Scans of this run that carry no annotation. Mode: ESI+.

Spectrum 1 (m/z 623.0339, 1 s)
- 353.9534/23
- 475.9910/18
- 477.9926/24
- 540.0131/59
- 541.0185/24
- 623.0317/100

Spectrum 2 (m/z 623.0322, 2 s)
- 539.9984/90
- 558.0097/39
- 623.0264/100

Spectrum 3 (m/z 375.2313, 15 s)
- 83.0416/31
- 98.0844/6
- 116.0605/39
- 116.0961/31
- 127.0698/7
- 129.0871/7
- 158.1035/100
- 159.1066/10
- 186.1339/9
- 201.1054/7

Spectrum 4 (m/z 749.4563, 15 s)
- 116.0955/15
- 158.1042/26
- 201.9160/4
- 434.2720/4
- 573.3638/18
- 574.3727/6
- 591.3730/100
- 592.3754/25
- 593.3773/8
- 749.4543/68

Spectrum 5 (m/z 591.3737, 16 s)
- 116.0611/17
- 116.0967/39
- 158.1032/100
- 186.1315/7
- 220.0508/7
- 398.2578/12
- 416.2659/6
- 434.2734/12
- 573.3665/14
- 591.3733/88

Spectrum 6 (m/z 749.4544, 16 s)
- 115.0633/5
- 116.0958/17
- 158.1029/40
- 434.2729/5
- 573.3622/19
- 574.3682/7
- 591.3716/100
- 592.3730/33
- 593.3754/8
- 749.4520/64

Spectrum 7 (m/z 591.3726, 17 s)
- 116.0601/8
- 116.0948/22
- 158.1037/75
- 186.1315/11
- 201.9138/7
- 398.2575/7
- 416.2659/7
- 434.2777/11
- 573.3635/13
- 591.3713/100

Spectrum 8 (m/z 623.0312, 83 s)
- 333.9488/15
- 354.9375/17
- 393.9678/45
- 455.9822/16
- 475.9889/33
- 477.9881/24
- 490.9732/15
- 540.0002/85
- 558.0352/19
- 623.0321/100

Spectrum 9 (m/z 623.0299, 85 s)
- 289.9380/21
- 393.9660/25
- 455.9856/21
- 458.0085/20
- 475.9881/26
- 477.9883/33
- 540.0015/93
- 541.0032/20
- 558.0240/42
- 623.0279/100

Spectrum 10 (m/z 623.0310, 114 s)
- 245.9678/18
- 289.9361/23
- 333.9453/21
- 415.9661/22
- 455.9836/46
- 475.9921/22
- 477.9900/69
- 540.0117/100
- 558.0123/56
- 623.0341/85

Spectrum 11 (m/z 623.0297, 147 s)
- 139.0834/18
- 311.0030/20
- 353.9584/39
- 361.1599/22
- 393.9684/33
- 415.9774/29
- 477.9864/36
- 478.9991/33
- 540.0012/100
- 623.0313/95

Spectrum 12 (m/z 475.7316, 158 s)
- 129.1004/45
- 156.0747/58
- 187.1064/21
- 202.1202/17
- 217.0799/23
- 235.1186/28
- 240.1405/30
- 243.1305/19
- 253.1278/100
- 475.7304/30

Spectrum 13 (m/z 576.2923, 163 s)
- 110.0715/18
- 112.0504/16
- 129.1011/14
- 199.1095/23
- 229.1550/16
- 243.1288/14
- 348.1719/13
- 370.1983/14
- 574.2710/23
- 576.2870/100

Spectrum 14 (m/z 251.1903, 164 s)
- 84.0446/8
- 84.0784/100
- 84.1000/7
- 86.0934/11
- 107.0448/10
- 129.1003/59
- 147.1122/7
- 156.0772/7
- 209.1372/7
- 243.1698/10

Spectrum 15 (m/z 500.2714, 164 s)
- 129.1008/41
- 159.0720/19
- 217.0789/18
- 222.1170/18
- 240.1316/20
- 243.1320/21
- 260.1965/22
- 369.1787/22
- 498.2910/17
- 500.2693/100

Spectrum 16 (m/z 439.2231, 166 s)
- 110.0692/54
- 129.1023/50
- 143.1162/34
- 213.0842/38
- 215.1383/100
- 216.1411/26
- 227.1010/36
- 354.1679/66
- 356.1467/39
- 396.1525/33

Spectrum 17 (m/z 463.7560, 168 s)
- 136.0745/15
- 173.0912/17
- 185.0536/16
- 201.0869/21
- 201.1250/17
- 215.1361/100
- 228.1357/23
- 238.0817/15
- 250.1010/18
- 297.1573/15

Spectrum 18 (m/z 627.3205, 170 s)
- 129.1006/25
- 244.1331/19
- 465.2040/19
- 483.2160/25
- 487.2459/25
- 497.2248/24
- 515.2375/22
- 561.2839/28
- 612.3183/20
- 627.3177/100

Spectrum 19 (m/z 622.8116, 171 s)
- 203.1002/100
- 231.0970/18
- 456.2082/7
- 464.7190/31
- 507.2681/10
- 507.7621/8
- 521.2554/9
- 521.7653/7
- 621.2771/8
- 622.8136/12

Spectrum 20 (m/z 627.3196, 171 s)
- 203.1013/17
- 369.1355/15
- 424.2118/12
- 442.2349/13
- 497.2257/13
- 515.2363/20
- 561.2804/34
- 624.2885/19
- 625.3354/26
- 627.3226/100

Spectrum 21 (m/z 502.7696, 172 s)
- 129.0984/55
- 215.1353/43
- 229.1534/40
- 240.1326/30
- 255.1080/38
- 273.1225/24
- 344.1812/25
- 358.1933/34
- 399.7145/33
- 500.2726/100

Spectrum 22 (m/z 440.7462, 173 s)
- 110.0706/57
- 129.0995/75
- 178.0617/34
- 195.0853/63
- 213.0874/74
- 233.1470/68
- 308.1684/81
- 314.1299/73
- 436.2661/85
- 440.7473/100

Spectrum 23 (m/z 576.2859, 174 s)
- 86.0962/16
- 110.0676/22
- 129.0999/24
- 136.0734/26
- 157.0612/14
- 215.1350/23
- 229.1532/37
- 234.1434/17
- 348.1654/43
- 576.2897/100

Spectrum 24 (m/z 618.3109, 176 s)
- 86.0953/59
- 110.0703/52
- 129.1022/51
- 136.0737/64
- 201.1268/50
- 203.1014/95
- 215.1390/54
- 229.1148/57
- 229.1511/100
- 330.1282/88

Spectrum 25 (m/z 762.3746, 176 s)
- 244.1252/31
- 654.2899/22
- 689.3328/32
- 689.8376/23
- 758.3624/20
- 759.3612/31
- 759.4135/26
- 759.8822/25
- 760.3558/51
- 762.3686/100

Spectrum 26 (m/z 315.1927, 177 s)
- 84.0780/19
- 110.0681/71
- 120.0800/83
- 129.0998/47
- 164.1182/37
- 173.1263/26
- 188.0732/17
- 209.1384/100
- 210.1376/23
- 237.1345/19

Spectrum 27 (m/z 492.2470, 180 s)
- 104.0534/19
- 136.0733/24
- 202.1208/32
- 215.1337/24
- 230.0777/21
- 230.1135/100
- 231.0940/28
- 242.1492/37
- 260.0893/24
- 263.1401/37

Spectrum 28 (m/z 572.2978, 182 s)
- 86.0948/24
- 187.1035/43
- 201.1217/23
- 229.1538/100
- 230.1549/28
- 245.0750/40
- 313.1893/20
- 341.1564/21
- 464.7193/18
- 488.2604/20

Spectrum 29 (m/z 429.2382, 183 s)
- 110.0718/37
- 129.1010/100
- 133.0577/39
- 183.1461/30
- 187.1389/29
- 197.1271/41
- 201.1217/76
- 215.1379/42
- 229.1563/81
- 247.1396/29

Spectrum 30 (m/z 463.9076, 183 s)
- 110.0707/27
- 199.0722/14
- 201.1201/14
- 215.1378/100
- 216.0965/17
- 216.1380/14
- 263.1382/23
- 334.1845/21
- 356.1507/15
- 396.1482/14

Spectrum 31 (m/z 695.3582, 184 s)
- 313.1205/8
- 481.2135/26
- 514.2392/6
- 515.2289/13
- 588.2953/7
- 691.8256/7
- 692.3528/13
- 693.3132/10
- 693.3508/10
- 695.3558/100

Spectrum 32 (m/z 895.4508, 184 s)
- 129.1022/8
- 482.2549/6
- 483.2054/6
- 535.9585/5
- 563.2620/5
- 676.3234/6
- 677.3330/5
- 693.3521/26
- 694.3451/9
- 895.4505/100

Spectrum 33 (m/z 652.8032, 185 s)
- 129.0982/15
- 132.0984/7
- 201.1192/12
- 226.1185/12
- 243.1317/7
- 244.1274/16
- 389.2460/8
- 435.1803/6
- 650.3702/7
- 652.8026/100

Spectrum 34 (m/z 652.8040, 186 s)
- 129.1010/23
- 226.1182/8
- 243.1292/6
- 244.1310/6
- 258.1467/6
- 531.2695/6
- 650.3350/6
- 650.3767/6
- 651.2739/5
- 652.8037/100

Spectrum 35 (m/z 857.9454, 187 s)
- 143.0793/4
- 332.1486/4
- 407.1551/4
- 431.1746/4
- 470.2510/4
- 670.2983/5
- 802.3826/4
- 855.4512/4
- 856.4331/8
- 857.9457/100

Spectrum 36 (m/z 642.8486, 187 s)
- 129.1009/31
- 182.0801/22
- 203.0983/21
- 314.1675/21
- 398.1686/25
- 414.2321/34
- 497.2679/20
- 640.2927/29
- 641.3087/22
- 642.8462/100

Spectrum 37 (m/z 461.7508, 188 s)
- 136.0758/39
- 150.0535/39
- 173.1274/32
- 182.0806/42
- 201.1235/100
- 215.1379/63
- 228.1318/38
- 314.6705/41
- 404.2411/33
- 461.7511/86

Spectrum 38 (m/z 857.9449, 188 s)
- 671.7946/15
- 674.3787/11
- 682.7720/12
- 797.6532/16
- 807.4372/11
- 855.3705/26
- 855.4289/20
- 855.7591/13
- 855.9646/13
- 857.9391/100

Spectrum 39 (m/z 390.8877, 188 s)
- 84.0779/23
- 110.0682/41
- 120.0768/44
- 129.1022/100
- 147.1103/22
- 195.0722/32
- 209.1042/23
- 229.1545/43
- 281.1255/28
- 292.1577/27

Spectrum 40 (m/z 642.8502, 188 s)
- 129.1007/46
- 136.0746/15
- 197.1246/18
- 292.1662/23
- 362.1367/35
- 634.3329/16
- 639.8531/17
- 640.2927/23
- 641.3495/33
- 642.8484/100

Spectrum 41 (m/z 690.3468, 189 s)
- 185.0887/26
- 185.1285/21
- 233.0913/14
- 251.1059/28
- 268.1265/25
- 399.1707/12
- 435.1886/100
- 436.1943/20
- 506.2238/31
- 690.3571/21

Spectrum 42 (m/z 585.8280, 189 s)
- 84.0792/14
- 129.1013/39
- 229.1506/12
- 247.1431/21
- 274.1543/11
- 292.1665/20
- 301.1122/10
- 423.1822/10
- 473.2085/10
- 585.8271/100

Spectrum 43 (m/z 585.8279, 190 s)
- 129.0993/50
- 136.0734/16
- 215.1367/25
- 229.1527/15
- 247.1414/16
- 292.1663/19
- 471.2505/14
- 477.2705/17
- 526.3007/26
- 585.8267/100

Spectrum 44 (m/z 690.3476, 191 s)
- 185.0916/22
- 185.1266/14
- 251.1066/21
- 268.1310/17
- 399.1670/11
- 417.1768/15
- 435.1893/100
- 436.1924/17
- 506.2272/17
- 690.3390/14

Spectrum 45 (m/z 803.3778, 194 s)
- 242.1126/29
- 415.2541/85
- 424.2193/48
- 472.2761/36
- 555.2027/47
- 559.3064/41
- 650.2744/35
- 668.2900/99
- 686.3000/76
- 803.3749/100

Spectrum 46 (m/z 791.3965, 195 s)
- 185.0885/6
- 286.1727/17
- 357.2109/19
- 417.1823/8
- 435.1886/100
- 436.1930/16
- 437.1991/8
- 506.2252/23
- 624.3342/6
- 791.3917/24

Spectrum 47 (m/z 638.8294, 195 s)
- 215.1398/48
- 226.1148/36
- 243.1355/38
- 382.2036/51
- 400.2155/45
- 414.2355/100
- 464.2523/44
- 552.3160/40
- 629.8284/31
- 638.8249/52

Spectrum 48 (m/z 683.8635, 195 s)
- 129.1026/4
- 132.0991/3
- 233.1540/4
- 369.1804/4
- 483.2174/12
- 665.3546/4
- 674.3732/14
- 680.8453/7
- 681.3453/4
- 683.8630/100

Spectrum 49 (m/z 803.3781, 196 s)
- 311.1378/32
- 415.2539/91
- 472.2740/46
- 555.2036/49
- 559.3123/42
- 573.2172/37
- 668.2875/100
- 669.2897/32
- 686.2986/85
- 803.3739/95

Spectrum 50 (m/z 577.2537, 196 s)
- 120.0786/39
- 166.0849/100
- 185.1628/86
- 213.1562/46
- 217.0808/31
- 231.1089/28
- 276.1329/31
- 277.1161/90
- 294.1433/38
- 432.1324/39

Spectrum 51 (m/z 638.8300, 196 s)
- 215.1355/94
- 382.2081/95
- 383.1993/45
- 400.2133/58
- 414.2362/83
- 436.2541/45
- 481.2671/36
- 493.1981/46
- 637.2911/38
- 638.8328/100

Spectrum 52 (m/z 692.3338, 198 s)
- 215.1363/100
- 342.1300/23
- 357.1758/24
- 360.1374/28
- 383.2296/29
- 384.2283/21
- 413.1642/69
- 431.1707/24
- 689.3585/22
- 690.3603/32

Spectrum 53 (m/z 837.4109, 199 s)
- 301.1156/9
- 387.2085/9
- 515.2468/27
- 516.2524/10
- 655.3090/19
- 672.3270/16
- 794.3994/31
- 820.3901/22
- 821.4055/11
- 837.4082/100

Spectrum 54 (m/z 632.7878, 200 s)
- 136.0747/24
- 187.1064/20
- 215.1366/20
- 260.1600/19
- 272.1242/16
- 279.1317/100
- 331.1098/22
- 334.1032/16
- 372.1734/17
- 630.3702/21

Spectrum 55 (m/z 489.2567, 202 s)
- 86.0932/27
- 129.0988/33
- 188.0712/25
- 197.1282/38
- 201.1216/53
- 215.1382/21
- 217.0807/100
- 243.1315/25
- 244.0937/34
- 245.0749/75

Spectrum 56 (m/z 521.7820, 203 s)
- 120.0738/13
- 136.0734/100
- 229.1548/12
- 233.1283/14
- 317.1866/35
- 331.1879/13
- 398.7194/33
- 440.2527/13
- 462.2497/21
- 521.7816/41

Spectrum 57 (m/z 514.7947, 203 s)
- 86.0949/12
- 129.1007/14
- 136.0741/12
- 169.0953/21
- 201.1210/20
- 286.1788/34
- 385.2233/17
- 458.2491/32
- 512.3217/20
- 514.7939/100

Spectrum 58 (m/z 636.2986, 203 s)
- 120.0788/18
- 201.1213/100
- 229.1178/44
- 244.0945/22
- 263.0988/28
- 280.1323/27
- 328.1269/18
- 357.1756/24
- 390.1700/33
- 532.2433/18

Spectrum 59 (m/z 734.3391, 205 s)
- 129.1012/10
- 240.1315/4
- 423.2215/4
- 585.2452/4
- 702.3354/6
- 702.8392/4
- 703.3378/4
- 731.3666/4
- 732.3637/5
- 734.3361/100

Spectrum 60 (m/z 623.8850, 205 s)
- 129.0995/7
- 156.0764/22
- 229.1510/7
- 284.1655/9
- 373.2061/7
- 472.2892/7
- 621.3381/7
- 622.0273/100
- 622.3150/12
- 623.8829/60

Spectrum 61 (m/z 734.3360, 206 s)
- 129.1015/5
- 294.1909/4
- 573.3033/4
- 702.3445/5
- 702.8437/5
- 731.3821/7
- 731.8594/4
- 732.3563/6
- 732.3869/8
- 734.3347/100

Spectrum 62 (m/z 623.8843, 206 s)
- 110.0674/5
- 156.0735/11
- 187.0714/6
- 201.1242/5
- 344.1462/5
- 358.1659/6
- 512.2647/5
- 613.2687/5
- 622.0301/100
- 623.8788/22

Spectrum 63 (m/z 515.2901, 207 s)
- 120.0788/36
- 201.1236/37
- 215.1382/100
- 216.1411/31
- 229.1504/34
- 243.1335/64
- 357.1749/40
- 441.7606/30
- 460.2511/24
- 486.2733/36

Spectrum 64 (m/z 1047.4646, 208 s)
- 438.2328/3
- 588.2281/2
- 675.3019/4
- 765.3432/3
- 772.3038/2
- 916.3503/2
- 1002.7595/2
- 1044.5183/4
- 1045.5499/3
- 1047.4658/100

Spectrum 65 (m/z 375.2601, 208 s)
- 83.0468/40
- 98.0933/18
- 116.0708/26
- 116.1045/30
- 117.1077/13
- 120.0787/33
- 129.1028/25
- 158.1149/100
- 186.1468/18
- 243.1339/16

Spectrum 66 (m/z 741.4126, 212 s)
- 159.0860/16
- 187.1059/17
- 199.1093/22
- 227.1002/21
- 400.2216/24
- 610.3107/38
- 628.3394/24
- 629.3278/18
- 648.3625/18
- 741.4101/100

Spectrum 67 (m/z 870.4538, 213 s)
- 287.1354/19
- 326.1747/13
- 398.1667/52
- 497.2317/38
- 628.3282/100
- 629.3294/31
- 640.2825/35
- 739.3549/47
- 740.3619/23
- 870.4598/79

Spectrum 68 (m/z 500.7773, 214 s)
- 120.0806/28
- 129.1025/37
- 159.0918/37
- 173.1262/58
- 201.1222/46
- 215.1388/100
- 229.1546/23
- 243.1326/21
- 302.1681/20
- 486.2564/26

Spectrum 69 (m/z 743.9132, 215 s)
- 189.1182/10
- 227.1036/10
- 233.1479/10
- 290.1695/19
- 555.8666/9
- 729.3492/11
- 740.8135/31
- 741.3392/21
- 742.4024/15
- 743.9097/100

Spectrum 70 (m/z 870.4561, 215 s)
- 398.1674/65
- 497.2345/30
- 622.2794/16
- 628.3291/100
- 629.3344/37
- 640.2910/24
- 721.3516/17
- 739.3627/48
- 740.3643/19
- 870.4556/95

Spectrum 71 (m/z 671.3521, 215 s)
- 187.1443/14
- 199.1088/19
- 201.1214/26
- 215.1349/13
- 227.1021/100
- 326.1706/50
- 327.1697/9
- 443.2490/92
- 444.2495/20
- 455.2131/12

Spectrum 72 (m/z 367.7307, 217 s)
- 86.0943/19
- 110.0698/22
- 157.1306/19
- 166.0597/22
- 181.1055/10
- 207.1214/22
- 209.1032/18
- 235.1181/100
- 236.1199/17
- 306.1560/31

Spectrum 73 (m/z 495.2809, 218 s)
- 120.0793/29
- 166.0847/24
- 173.1257/100
- 182.0810/33
- 183.1079/26
- 201.1235/49
- 215.1392/28
- 279.1727/25
- 295.1655/27
- 296.1954/30

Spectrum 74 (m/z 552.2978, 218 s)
- 201.1239/85
- 229.1175/27
- 229.1527/25
- 245.1893/25
- 331.1709/44
- 369.1790/31
- 401.7080/40
- 467.2559/100
- 468.2609/27
- 493.2021/40

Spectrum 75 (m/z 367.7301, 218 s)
- 86.0945/11
- 110.0692/20
- 157.1324/22
- 166.0596/21
- 181.1077/10
- 207.1224/13
- 209.1014/22
- 235.1177/100
- 236.1200/9
- 306.1557/25

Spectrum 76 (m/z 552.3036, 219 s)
- 201.1197/35
- 229.1163/51
- 245.1853/39
- 306.1436/49
- 345.1626/34
- 369.1733/28
- 401.7039/36
- 467.2538/100
- 467.7537/68
- 552.3061/58

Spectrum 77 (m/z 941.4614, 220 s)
- 293.1092/13
- 374.2031/21
- 503.2499/20
- 531.2108/19
- 574.3240/14
- 703.3600/18
- 741.3415/100
- 742.3492/50
- 743.3531/16
- 941.4612/69

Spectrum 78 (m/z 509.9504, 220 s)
- 120.0794/60
- 201.1214/100
- 203.0658/22
- 203.1017/38
- 229.1150/63
- 231.0586/31
- 231.1031/24
- 279.1685/47
- 281.1122/43
- 344.1434/47

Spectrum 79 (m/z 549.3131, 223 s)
- 132.1007/69
- 187.0742/95
- 245.1863/81
- 263.1436/70
- 285.1538/100
- 369.1719/76
- 427.2191/75
- 483.7628/92
- 527.3155/89
- 546.3066/93

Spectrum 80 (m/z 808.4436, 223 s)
- 215.1364/5
- 349.1570/3
- 441.2977/3
- 686.3497/6
- 743.3936/3
- 745.8979/3
- 804.4969/3
- 805.8643/3
- 806.4069/7
- 808.4409/100

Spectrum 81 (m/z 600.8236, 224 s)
- 116.0693/100
- 297.1903/69
- 325.1826/63
- 333.6855/45
- 382.2101/88
- 430.7405/52
- 444.2561/85
- 472.2546/90
- 535.2781/49
- 569.3038/57

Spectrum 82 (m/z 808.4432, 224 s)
- 187.1095/9
- 215.1414/10
- 620.3087/9
- 680.3688/12
- 691.3553/14
- 743.3913/10
- 792.3890/11
- 805.9032/9
- 806.4064/23
- 808.4421/100

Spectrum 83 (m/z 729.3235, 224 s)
- 129.1012/11
- 244.1291/4
- 294.1816/5
- 355.1594/3
- 535.2162/4
- 680.2684/3
- 698.2809/4
- 726.3384/100
- 726.8394/75
- 727.3402/51

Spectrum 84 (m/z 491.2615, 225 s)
- 120.0809/33
- 129.0996/22
- 201.1208/47
- 202.1225/29
- 203.1402/32
- 229.1154/43
- 229.1539/33
- 247.1166/28
- 247.1443/20
- 263.1380/100

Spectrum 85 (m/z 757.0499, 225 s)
- 116.0684/19
- 185.1614/100
- 185.1897/20
- 187.1089/39
- 213.1616/72
- 665.8752/23
- 752.0483/22
- 754.4196/32
- 755.3786/33
- 757.0462/83

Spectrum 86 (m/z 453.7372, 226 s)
- 120.0777/31
- 173.1285/94
- 185.0549/31
- 202.0805/26
- 229.1509/32
- 230.0740/100
- 281.1080/27
- 343.1629/33
- 417.2455/35
- 451.2258/36

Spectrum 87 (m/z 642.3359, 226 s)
- 120.0774/34
- 159.0886/19
- 169.1320/25
- 201.1224/24
- 215.1351/22
- 229.1216/24
- 229.1549/34
- 288.1527/17
- 308.1349/32
- 642.3391/100

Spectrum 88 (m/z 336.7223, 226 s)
- 86.0941/17
- 120.0794/19
- 157.1074/12
- 169.1071/22
- 197.1018/18
- 214.1280/40
- 282.1938/20
- 299.2188/100
- 326.2286/13
- 327.2140/46

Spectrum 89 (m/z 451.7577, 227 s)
- 173.1270/100
- 174.1315/9
- 201.1268/9
- 237.1358/9
- 254.1592/25
- 302.1671/12
- 351.7003/12
- 352.2014/7
- 384.2027/7
- 401.2240/10

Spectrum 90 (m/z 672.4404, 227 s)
- 183.1481/4
- 211.1419/7
- 215.1369/5
- 229.1546/7
- 251.1210/6
- 415.2332/14
- 480.2903/4
- 559.3542/10
- 655.4163/8
- 672.4382/100

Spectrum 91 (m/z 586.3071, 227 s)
- 120.0786/11
- 146.1169/12
- 200.1395/23
- 201.1238/12
- 212.1022/12
- 227.0647/19
- 243.1362/11
- 243.1695/100
- 244.1734/28
- 245.0747/27

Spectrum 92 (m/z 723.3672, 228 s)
- 185.1626/100
- 201.1225/11
- 213.1574/56
- 397.2043/11
- 629.3279/11
- 652.3207/15
- 652.6475/11
- 717.0339/14
- 717.3553/19
- 723.3689/31

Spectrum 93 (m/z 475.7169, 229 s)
- 129.1010/26
- 159.0914/33
- 201.1201/100
- 215.1376/58
- 229.1204/26
- 229.1546/57
- 245.1854/51
- 246.1886/19
- 263.1341/35
- 301.1550/21

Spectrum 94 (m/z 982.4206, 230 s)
- 407.1620/33
- 542.2945/17
- 576.2625/16
- 705.3241/17
- 833.3649/35
- 861.1418/22
- 861.3994/15
- 861.6348/14
- 862.1438/22
- 982.4135/100

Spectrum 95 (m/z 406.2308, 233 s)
- 86.0942/52
- 127.0862/63
- 132.1001/68
- 155.0792/100
- 169.1319/29
- 217.0826/29
- 252.1328/51
- 266.1483/39
- 284.1570/27
- 323.2025/37

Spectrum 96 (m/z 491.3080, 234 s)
- 86.0951/36
- 155.0803/26
- 201.1206/22
- 203.1394/86
- 263.1382/41
- 284.1245/100
- 383.2761/45
- 397.2132/21
- 468.3648/69
- 486.2560/26

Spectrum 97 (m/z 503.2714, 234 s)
- 120.0812/34
- 136.0760/58
- 159.0941/31
- 201.1232/100
- 202.1272/33
- 214.1181/31
- 229.1170/26
- 245.0761/34
- 329.1411/36
- 503.2717/30

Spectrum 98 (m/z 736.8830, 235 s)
- 175.1064/65
- 280.1667/35
- 472.2777/60
- 583.7828/52
- 640.3229/88
- 640.8260/52
- 649.3280/62
- 698.8599/42
- 699.3557/44
- 736.8841/100

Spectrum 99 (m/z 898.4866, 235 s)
- 244.1243/7
- 339.1662/7
- 410.2386/8
- 429.2694/9
- 438.2350/18
- 654.3052/19
- 754.4379/12
- 767.4013/21
- 768.3965/13
- 898.4879/100

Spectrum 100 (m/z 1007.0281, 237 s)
- 473.2336/6
- 495.2299/4
- 742.0303/4
- 861.1580/4
- 993.4312/4
- 1002.5704/5
- 1003.4849/4
- 1003.5712/7
- 1004.5167/5
- 1007.0264/100

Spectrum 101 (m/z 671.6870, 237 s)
- 120.0819/7
- 166.0827/4
- 226.1197/5
- 263.1379/100
- 264.1424/10
- 323.1678/4
- 507.2098/5
- 585.3028/9
- 669.0919/6
- 671.6954/4

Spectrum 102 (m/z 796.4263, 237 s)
- 226.1214/14
- 229.1552/96
- 263.1370/50
- 323.1677/19
- 474.2417/18
- 585.2979/34
- 586.2977/20
- 664.8706/19
- 665.3647/14
- 796.4241/100

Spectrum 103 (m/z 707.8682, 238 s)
- 231.1679/35
- 415.2543/100
- 416.2592/18
- 562.3185/30
- 584.2928/26
- 592.7907/19
- 640.3224/28
- 640.8237/29
- 649.3215/24
- 707.8695/57

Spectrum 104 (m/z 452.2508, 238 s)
- 86.0929/25
- 120.0810/24
- 159.0970/22
- 173.1260/100
- 229.1554/57
- 255.1466/81
- 302.1718/42
- 385.1910/26
- 402.2153/50
- 449.2348/26

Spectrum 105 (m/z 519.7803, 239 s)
- 120.0795/100
- 121.0840/11
- 132.1020/29
- 213.0868/12
- 215.1378/26
- 235.1162/24
- 241.0853/12
- 279.1699/59
- 388.1488/19
- 459.2361/10

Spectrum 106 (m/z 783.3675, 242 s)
- 120.0786/17
- 136.0728/15
- 183.1483/47
- 211.1382/19
- 369.1410/100
- 415.2311/39
- 416.2334/22
- 466.1956/59
- 552.2891/18
- 579.2747/19

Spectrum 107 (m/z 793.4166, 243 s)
- 261.1572/13
- 376.1886/18
- 663.8586/15
- 673.3525/12
- 729.3641/15
- 743.9461/13
- 789.4481/44
- 790.4374/14
- 791.4378/21
- 793.4139/100

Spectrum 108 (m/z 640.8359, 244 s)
- 86.0936/11
- 129.1022/20
- 201.1186/10
- 229.1567/31
- 263.1397/100
- 326.1657/10
- 399.2177/12
- 585.3076/24
- 587.3265/9
- 638.3827/16

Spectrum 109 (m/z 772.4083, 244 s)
- 229.1174/24
- 229.1528/32
- 316.1492/100
- 375.2212/37
- 387.1913/29
- 413.1674/26
- 429.2334/64
- 431.1695/25
- 472.2785/33
- 500.2648/54

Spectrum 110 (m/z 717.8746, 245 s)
- 136.0717/6
- 155.0767/8
- 263.1371/100
- 264.1427/11
- 489.2484/6
- 569.2811/6
- 585.2990/24
- 586.3100/7
- 601.7364/6
- 710.0063/5

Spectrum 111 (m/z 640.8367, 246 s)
- 201.1226/9
- 229.1486/20
- 261.1234/8
- 263.1378/100
- 264.1429/14
- 277.1143/8
- 279.1368/10
- 327.1887/11
- 585.2963/12
- 627.0601/9

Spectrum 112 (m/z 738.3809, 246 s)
- 165.0971/26
- 229.1530/16
- 276.1347/20
- 277.1380/14
- 332.1580/20
- 342.2022/30
- 399.2192/14
- 441.2725/15
- 463.2521/100
- 464.2618/42

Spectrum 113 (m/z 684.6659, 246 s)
- 120.0779/16
- 159.0909/14
- 217.1208/16
- 279.1343/15
- 320.1591/22
- 669.9838/21
- 670.3107/19
- 670.6618/14
- 682.3442/14
- 684.6747/100

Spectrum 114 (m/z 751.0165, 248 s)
- 215.1375/79
- 264.1408/61
- 458.2449/58
- 582.2721/55
- 673.3438/83
- 681.3127/59
- 696.3356/64
- 736.3231/62
- 747.8260/71
- 749.3960/100

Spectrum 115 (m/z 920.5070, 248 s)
- 215.1398/18
- 357.1788/19
- 567.3196/27
- 571.3057/19
- 585.3193/52
- 666.3868/24
- 684.3918/100
- 685.4005/32
- 831.4621/24
- 920.5036/71

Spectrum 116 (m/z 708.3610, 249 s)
- 314.1461/24
- 412.1519/17
- 415.2538/100
- 425.2545/18
- 430.1551/45
- 463.2555/23
- 562.3167/51
- 563.3271/31
- 641.3060/25
- 705.3682/19

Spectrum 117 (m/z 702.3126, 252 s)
- 120.0788/37
- 217.1333/46
- 218.1391/27
- 229.1179/18
- 245.1279/41
- 249.1206/27
- 277.1163/31
- 329.1449/20
- 426.2000/100
- 427.2036/33

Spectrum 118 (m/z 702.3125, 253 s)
- 217.1342/80
- 231.1075/20
- 240.0928/22
- 245.1239/51
- 258.1078/26
- 263.1393/34
- 329.1452/28
- 330.1516/18
- 426.2037/100
- 427.2051/20

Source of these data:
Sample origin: Homo sapiens
MS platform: maXis
Material: sputum
Extract: ethyl acetate and methanol
Clinical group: cystic fibrosis
Method: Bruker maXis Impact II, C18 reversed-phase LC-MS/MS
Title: Longitudinal CF Sputum Samples
Repository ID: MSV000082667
